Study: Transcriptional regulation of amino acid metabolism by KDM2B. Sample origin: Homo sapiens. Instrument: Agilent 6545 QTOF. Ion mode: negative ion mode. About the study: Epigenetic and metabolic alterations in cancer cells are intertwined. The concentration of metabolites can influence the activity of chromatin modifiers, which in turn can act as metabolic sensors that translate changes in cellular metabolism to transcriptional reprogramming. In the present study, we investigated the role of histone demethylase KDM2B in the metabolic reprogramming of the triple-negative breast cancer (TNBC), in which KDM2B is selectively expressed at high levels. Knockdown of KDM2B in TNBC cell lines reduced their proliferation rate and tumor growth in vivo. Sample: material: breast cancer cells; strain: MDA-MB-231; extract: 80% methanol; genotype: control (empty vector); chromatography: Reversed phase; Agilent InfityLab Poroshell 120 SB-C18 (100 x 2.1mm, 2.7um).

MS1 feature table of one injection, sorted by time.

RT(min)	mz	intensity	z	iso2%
15.22	615.0488	5.0e4	-	-
15.22	695.0337	4.8e4	-	-
15.22	495.0277	4.6e4	-	-
15.22	595.0215	4.5e4	-	-
15.23	647.0134	6.0e4	-	-
15.23	278.0514	5.2e4	-	-
15.24	269.1311	2.5e5	1	-
15.26	743.0353	4.9e4	-	-
15.26	497.0248	4.8e4	-	-
15.27	311.2232	1.1e5	1	-
15.27	571.0212	4.7e4	-	-
15.27	557.0252	4.6e4	-	-
15.27	611.0145	4.2e4	-	-
15.28	545.0236	5.2e4	-	-
15.28	511.0016	4.7e4	-	-
15.28	539.0146	4.5e4	-	-
15.28	403.0210	3.9e4	-	-
15.28	477.0175	3.9e4	-	-
15.29	283.1915	8.4e4	-	-
15.29	340.1875	7.4e4	-	-
15.29	243.1603	4.7e4	-	-
15.29	615.0469	5.2e4	-	-
15.29	565.0118	5.1e4	-	-
15.29	541.0120	5.1e4	-	-
15.29	585.0180	4.6e4	-	-
15.29	511.0208	4.0e4	-	-
15.29	241.1810	3.9e4	-	-
15.30	623.0147	4.7e4	-	-
15.30	512.9988	3.9e4	-	-
15.30	649.0108	3.8e4	-	-
15.30	779.0520	3.8e4	-	-
15.32	525.0176	4.8e4	-	-
15.32	687.0050	4.6e4	-	-
15.32	589.0114	4.2e4	-	-
15.32	719.0132	4.2e4	-	-
15.32	509.0049	4.1e4	-	-
15.32	535.0208	4.1e4	-	-
15.32	327.2177	5.6e4	-	-
15.32	527.0143	4.0e4	-	-
15.32	611.0338	4.0e4	-	-
15.33	247.1702	5.4e4	-	-
15.33	371.0147	3.9e4	-	-
15.38	409.1087	8.3e4	1	-
15.38	547.0204	5.4e4	-	-
15.38	797.0427	4.3e4	-	-
15.39	355.1953	8.1e4	1	-
15.39	345.0614	5.6e4	-	-
15.39	493.0109	4.9e4	-	-
15.39	563.0138	4.8e4	-	-
15.39	535.0022	3.8e4	-	-
15.39	631.0213	3.8e4	-	-
15.40	579.0088	4.1e4	-	-
15.41	697.0494	5.1e4	-	-
15.41	255.1964	4.8e4	-	-
15.41	419.0322	4.6e4	-	-
15.41	467.0145	4.3e4	-	-
15.41	463.0219	3.9e4	-	-
15.43	615.0064	4.6e4	-	-
15.44	511.0016	4.2e4	-	-
15.44	661.0329	4.0e4	-	-
15.45	399.0272	4.6e4	-	-
15.46	296.6170	4.1e4	-	-
15.47	448.3073	1.5e5	1	-
15.48	267.1600	9.4e4	1	-
15.48	287.2233	6.0e4	-	-
15.48	498.2909	5.6e4	-	-
15.48	577.0312	4.8e4	-	-
15.48	363.0722	3.8e4	-	-
15.49	364.0680	4.6e4	-	-
15.50	751.0182	4.9e4	-	-
15.50	286.9966	4.4e4	-	-
15.50	501.0364	4.0e4	-	-
15.50	589.0313	3.8e4	-	-
15.51	262.1815	7.2e4	-	-
15.51	469.0288	5.6e4	-	-
15.51	283.0008	3.9e4	-	-
15.52	341.1791	2.3e5	1	-
15.52	441.0982	2.0e5	1	-
15.52	305.1869	1.6e5	1	-
15.52	595.0218	3.8e4	-	-
15.53	453.2867	2.0e5	1	-
15.54	453.0990	9.4e4	1	-
15.54	407.2812	8.6e4	1	-
15.55	665.0445	4.2e4	-	-
15.56	255.2330	8.2e4	-	-
15.56	256.1919	4.9e4	-	-
15.57	470.0973	1.2e5	1	-
15.57	215.1648	5.5e4	-	-
15.57	299.2226	4.1e4	-	-
15.58	241.1811	3.9e4	-	-
15.64	409.0940	7.0e4	1	-
15.65	548.9979	4.0e4	-	-
15.66	315.2540	1.3e5	1	-
15.68	293.1794	5.9e4	-	-
15.68	234.1860	5.5e4	-	-
15.69	341.1640	3.0e5	1	27
15.70	313.2392	1.5e5	1	-
15.71	287.2232	2.6e5	1	-
15.71	160.9753	4.0e4	-	-
15.78	257.2122	1.0e5	-	-
15.79	459.0646	1.9e5	1	34
15.81	229.1806	2.8e5	1	-
15.81	351.0480	5.0e4	-	-
15.86	349.1800	5.1e4	-	-
15.87	235.1700	2.7e5	1	-
15.87	470.0877	1.6e5	1	-
15.88	291.1602	2.9e5	1	-
15.89	348.0597	4.4e4	-	-
15.89	343.2129	4.2e4	-	-
15.90	321.2108	8.1e4	1	-
15.90	325.1484	4.3e4	-	-
15.90	715.0411	4.0e4	-	-
15.93	241.1809	1.1e5	-	-
15.93	222.0248	4.3e4	-	-
15.95	313.2390	8.4e4	-	-
15.98	315.2546	2.6e5	1	-
15.99	329.2336	7.3e4	-	-
16.01	327.2178	4.7e4	-	-
16.04	291.1600	2.9e5	1	-
16.04	545.1249	4.1e4	-	-
16.05	346.0573	6.9e4	-	-
16.09	349.0560	7.9e4	-	-
16.10	419.0322	4.5e4	-	-
16.12	311.2232	7.2e4	-	-
16.12	363.0720	4.1e4	-	-
16.12	439.1189	2.7e5	1	-
16.15	333.1352	1.0e5	-	-
16.18	313.1576	5.9e4	1	-
16.19	269.2125	2.7e5	-	-
16.19	317.1868	1.3e5	1	-
16.19	307.1585	1.2e5	-	-
16.19	335.0727	7.8e4	-	-
16.19	371.2436	7.3e4	-	-
16.20	255.1962	5.5e4	-	-
16.20	229.1807	5.0e4	-	-
16.21	291.1600	9.5e4	-	-
16.21	343.2128	3.9e4	-	-
16.23	247.0280	2.3e5	-	-
16.23	287.2232	1.5e5	1	-
16.23	129.0545	5.4e4	-	-
16.23	409.1080	5.0e4	-	-
16.23	451.0383	4.5e4	-	-
16.23	355.1952	4.2e4	-	-
16.24	415.3189	3.5e5	1	-
16.25	427.0986	2.4e5	1	-
16.25	473.1042	7.2e4	1	-
16.26	313.2388	7.9e4	1	-
16.28	379.2162	3.8e4	-	-
16.29	201.0219	4.5e4	-	-
16.29	277.1919	4.4e4	-	-
16.31	291.0657	1.3e5	-	-
16.31	517.1287	7.3e4	1	-
16.32	269.2125	2.9e5	1	-
16.32	207.0459	1.1e5	-	-
16.33	512.2995	2.6e5	1	-
16.35	313.1577	7.5e4	1	-
16.36	146.0110	4.2e4	-	-
16.38	161.0231	4.4e4	-	-
16.39	305.1757	7.0e4	-	-
16.40	291.0074	1.4e5	-	-
16.42	397.1385	9.2e4	1	-
16.42	363.0722	4.3e4	-	-
16.43	451.0379	3.9e4	-	-
16.44	333.0805	8.5e4	-	-
16.44	146.0303	3.9e4	-	-
16.44	391.2523	3.9e4	-	-
16.45	271.2277	3.1e5	1	-
16.45	251.9689	4.1e4	-	-
16.49	311.2232	1.4e5	1	-
16.49	315.2176	5.9e4	-	-
16.49	305.1870	5.0e4	-	-
16.49	129.0545	4.4e4	-	-
16.49	287.2231	4.2e4	-	-
16.51	255.1962	1.3e5	1	-
16.51	146.0111	3.9e4	-	-
16.52	247.0584	2.0e5	-	-
16.52	483.1086	9.2e4	1	-
16.52	283.2276	5.9e4	1	-
16.53	299.2226	2.1e5	1	-
16.53	291.0077	1.3e5	-	-
16.54	416.3385	4.6e4	-	-
16.55	437.2919	6.2e4	-	-
16.56	288.0769	4.8e4	-	-
16.60	271.2277	3.7e5	1	-
16.60	512.2995	2.2e5	1	-
16.60	299.1489	5.8e4	-	-
16.61	288.0346	4.9e4	-	-
16.62	503.1312	6.4e4	1	-
16.62	273.1271	5.9e4	-	-
16.62	161.0232	4.4e4	-	-
16.65	206.0165	1.0e5	-	-
16.66	371.2437	4.6e4	-	-
16.70	279.1635	7.5e4	-	-
16.70	257.1758	7.0e4	1	-
16.70	288.0770	5.5e4	-	-
16.71	163.0387	9.1e4	-	-
16.75	243.1963	1.3e5	1	-
16.76	538.3155	1.1e5	-	-
16.76	136.9902	1.1e5	-	-
16.76	129.0198	5.8e4	-	-
16.76	257.2122	4.6e4	-	-
16.76	277.1919	4.2e4	-	-
16.77	271.2278	3.4e5	1	-
16.79	315.2538	1.8e5	1	-
16.79	285.2436	6.9e4	-	-
16.79	588.2979	4.4e4	1	-
16.84	288.0344	5.6e4	-	-
16.84	249.1497	9.4e4	-	-
16.86	206.0497	1.0e5	-	-
16.86	416.3386	4.4e4	-	-
16.88	451.0024	4.2e4	-	-
16.89	161.0231	4.1e4	-	-
16.91	538.3155	9.7e4	1	-
16.95	321.1743	6.7e4	-	-
16.95	288.0770	4.7e4	-	-
16.95	283.0006	4.1e4	-	-
16.97	500.2801	1.5e5	1	-
16.98	313.2386	2.2e5	1	-
17.00	206.0164	9.9e4	-	-
17.00	588.3308	9.7e4	1	-
17.00	343.2491	5.7e4	-	-
17.00	423.3267	4.0e4	1	-
17.02	188.9323	5.8e4	-	-
17.02	315.2176	5.5e4	-	-
17.02	337.2004	4.0e4	-	-
17.03	197.8072	1.4e5	-	-
17.03	199.8043	7.4e4	-	-
17.04	161.0232	3.8e4	-	-
17.09	273.1271	5.7e4	-	-
17.12	329.2337	3.9e4	-	-
17.14	315.2538	9.9e4	1	-
17.14	321.2105	4.3e4	-	-
17.14	160.9752	3.8e4	-	-
17.15	379.1566	7.7e4	1	-
17.15	431.3193	7.7e4	-	-
17.15	161.0231	4.7e4	-	-
17.16	451.0382	4.7e4	-	-
17.18	397.2269	2.1e5	1	4
17.20	443.3497	1.3e5	1	-
17.21	283.2277	3.9e4	-	-
17.22	257.2121	2.0e5	1	-
17.23	285.2435	3.9e4	-	-
17.30	297.2430	1.7e5	1	-
17.31	540.3318	1.9e5	1	-
17.31	421.2267	1.0e5	1	-
17.31	441.2521	7.9e4	1	-
17.31	467.0144	4.2e4	-	-
17.32	513.0181	4.2e4	-	-
17.34	465.2892	1.1e5	1	-
17.35	383.3172	4.2e4	-	-
17.37	339.2150	8.4e4	-	-
17.37	317.2338	6.6e4	-	-
17.37	327.2539	8.5e4	-	-
17.39	283.0004	4.4e4	-	-
17.41	485.2785	5.7e4	-	-
17.41	467.3045	4.3e4	1	-
17.41	451.0029	4.0e4	-	-
17.42	323.1901	1.2e5	1	-
17.42	377.2731	4.2e4	-	-
17.42	273.1271	4.2e4	-	-
17.45	297.2431	2.7e5	1	-
17.45	343.2490	4.9e4	-	-
17.46	452.2794	5.0e4	-	-
17.48	283.2277	1.3e5	1	-
17.49	299.2594	1.8e5	1	-
17.49	451.3068	5.8e4	-	-
17.52	313.2383	4.4e4	-	-
17.52	129.0197	3.9e4	-	-
17.53	540.3322	3.0e5	1	-
17.53	201.0220	4.1e4	-	-
17.54	566.3460	1.1e5	1	-
17.58	102.9553	1.2e5	-	-
17.58	303.0074	4.4e4	-	-
17.60	279.0483	6.2e4	-	-
17.61	273.1271	4.8e4	-	-
17.62	312.2544	6.9e4	-	-
17.63	285.2070	1.4e5	1	-
17.63	638.5935	8.7e4	-	-
17.63	433.3335	4.6e4	-	-
17.64	299.2594	2.0e5	1	-
17.64	303.0556	4.5e4	-	-
17.65	343.2491	5.1e4	-	-
17.66	478.2943	6.7e4	1	-
17.71	160.9753	4.2e4	-	-
17.71	303.0076	4.0e4	-	-
17.71	283.0004	4.0e4	-	-
17.72	474.2855	1.2e5	1	-
17.73	367.2162	6.9e4	1	-
17.75	566.3457	1.2e5	1	-
17.75	613.4286	4.5e4	-	-
17.76	473.2825	3.8e5	-	-
17.76	417.3414	2.1e5	1	-
17.76	397.0299	3.8e4	-	-
17.77	637.5883	2.0e5	-	-
17.77	341.2703	9.7e4	1	-
17.77	495.3182	5.4e4	-	-
17.77	497.0245	4.2e4	-	-
17.78	385.0110	4.6e4	-	-
17.80	163.0387	7.5e4	-	-
17.80	551.4029	5.7e4	-	-
17.80	333.0183	5.7e4	-	-
17.82	582.5299	2.2e5	-	-
17.82	327.1796	1.0e5	1	-
17.83	164.8350	8.0e4	-	-
17.83	393.1716	6.8e4	-	-
17.83	451.0385	4.6e4	-	-
17.84	313.0116	3.9e4	-	-
17.84	180.9720	8.0e4	-	-
17.84	613.3639	4.9e4	-	-
17.87	400.3428	3.9e4	-	-
17.89	303.0077	4.0e4	-	-
17.90	343.2489	4.2e4	-	-
17.92	207.0457	7.0e4	-	-
17.93	397.0299	4.2e4	-	-
17.95	583.5332	4.2e4	-	-
17.97	489.3623	8.8e4	-	-
17.97	447.0270	4.9e4	-	-
17.98	538.3851	5.2e4	-	-
17.98	553.4951	4.8e4	-	-
17.98	449.0059	4.7e4	-	-
17.98	265.1479	4.3e4	-	-
17.98	529.0311	3.8e4	-	-
17.99	550.4037	2.1e5	-	-
17.99	571.4970	7.5e4	-	-
17.99	630.4417	4.5e4	-	-
17.99	627.3785	4.2e4	-	-
17.99	391.2524	9.0e4	1	-
17.99	385.3145	8.4e4	-	-
17.99	273.1271	4.3e4	-	-
17.99	283.0003	4.2e4	-	-
18.00	173.0227	7.6e4	-	-
18.00	303.0076	4.2e4	-	-
18.01	613.3641	5.1e4	-	-
18.02	381.3375	4.5e4	-	-
18.04	367.2644	5.2e4	-	-
18.04	269.2125	3.9e4	-	-
18.06	435.2111	1.4e5	-	-
18.06	399.2755	1.2e5	1	-
18.07	458.3754	2.9e5	1	-
18.08	303.0557	4.1e4	-	-
18.09	285.2435	1.8e5	1	-
18.09	469.0289	6.5e4	-	-
18.11	195.8100	1.2e5	-	-
18.11	525.3572	7.8e4	1	52
18.11	397.0298	4.2e4	-	-
18.11	417.0172	4.0e4	-	-
18.11	449.0240	3.9e4	-	-
18.12	451.0025	4.4e4	-	-
18.12	363.0280	4.4e4	-	-
18.12	509.3340	4.1e4	1	-
18.12	403.0018	3.8e4	-	-
18.13	365.0239	5.0e4	-	-
18.13	341.2701	3.9e4	-	-
18.13	307.1948	3.9e4	-	-
18.14	611.5637	5.1e4	-	-
18.16	355.2858	5.1e4	-	-
18.16	283.0005	4.1e4	-	-
18.19	303.0075	4.5e4	-	-
18.19	331.0222	4.3e4	-	-
18.19	615.4263	4.2e4	-	-
18.20	337.2050	2.8e5	1	-
18.20	610.5608	2.2e5	-	-
18.20	327.2539	6.7e4	1	-
18.21	473.0043	5.2e4	-	-
18.21	353.0040	4.6e4	-	-
18.23	345.2650	6.6e4	-	-
18.23	367.2462	6.1e4	-	-
18.23	587.4315	4.0e4	-	-
18.24	173.0227	9.4e4	-	-
18.24	467.0144	3.8e4	-	-
18.25	257.0056	4.7e4	-	-
18.25	586.4364	4.0e4	-	-
18.26	656.4386	4.2e4	-	-
18.27	599.5297	7.8e4	1	-
18.27	571.4189	7.6e4	-	-
18.27	351.2519	5.1e4	-	-
18.27	631.4403	4.0e4	-	-
18.28	501.4148	1.6e5	1	-
18.28	337.0290	8.7e4	-	-
18.28	445.0317	3.9e4	-	-
18.29	491.3866	1.2e5	1	31
18.29	329.2696	1.2e5	1	-
18.29	345.2817	1.0e5	1	-
18.29	443.2802	7.3e4	1	-
18.29	613.4286	5.9e4	-	-
18.29	405.2654	5.5e4	-	-
18.29	614.4300	5.4e4	-	-
18.29	629.4444	3.9e4	-	-
18.30	429.1942	6.8e4	1	40
18.30	500.4185	4.0e4	-	-
18.30	193.8568	3.8e4	-	-
18.31	612.4319	6.7e4	-	-
18.31	585.4354	5.8e4	-	-
18.31	442.2843	5.6e4	-	-
18.31	415.0211	5.2e4	-	-
18.31	480.3102	5.0e4	-	-
18.32	501.0366	4.5e4	-	-
18.32	315.0275	4.4e4	-	-
18.33	440.9985	4.9e4	-	-
18.33	401.3095	4.6e4	-	-
